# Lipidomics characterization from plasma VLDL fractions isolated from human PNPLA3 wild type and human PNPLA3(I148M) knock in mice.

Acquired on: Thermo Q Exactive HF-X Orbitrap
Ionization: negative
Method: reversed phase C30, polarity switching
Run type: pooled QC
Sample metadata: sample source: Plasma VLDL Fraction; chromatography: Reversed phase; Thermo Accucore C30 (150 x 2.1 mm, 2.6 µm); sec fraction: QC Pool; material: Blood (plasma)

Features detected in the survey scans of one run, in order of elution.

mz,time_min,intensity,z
274.8295,1.22,9.2e4,-
223.7981,1.23,3.7e5,-
297.9083,1.24,2.5e5,-
325.9390,1.24,1.1e5,-
238.8582,1.26,3.4e5,-
265.8514,1.26,2.6e5,-
336.8594,1.26,1.9e5,-
326.8305,1.26,9.7e4,-
224.8034,1.27,1.3e5,-
347.8761,1.27,1.3e5,-
226.8010,1.27,1.0e5,-
213.0555,1.27,1.2e5,-
295.1555,1.27,1.1e5,-
358.8994,1.28,3.9e5,-
240.8552,1.28,2.4e5,-
337.9064,1.28,1.6e5,-
312.9112,1.28,3.4e5,-
373.8980,1.28,1.2e5,-
230.7663,1.28,1.1e5,-
335.8355,1.28,1.1e5,-
314.9094,1.29,1.6e5,-
333.8391,1.29,1.2e5,-
224.8953,1.29,9.6e4,-
536.9751,1.30,1.6e5,-
248.9054,1.30,2.9e5,-
225.0718,1.30,2.4e5,-
222.8976,1.30,1.3e5,-
253.1448,1.30,1.6e5,-
351.8440,1.30,9.3e4,-
367.9186,1.31,3.4e5,1
232.7641,1.31,1.8e5,-
329.0299,1.31,1.7e5,-
399.9017,1.31,9.6e4,-
451.9703,1.32,2.0e5,-
234.7613,1.32,1.3e5,-
361.9298,1.32,1.1e5,-
371.9584,1.32,1.1e5,-
383.9826,1.32,3.7e5,1
201.1130,1.32,1.4e5,-
209.1544,1.32,1.0e5,-
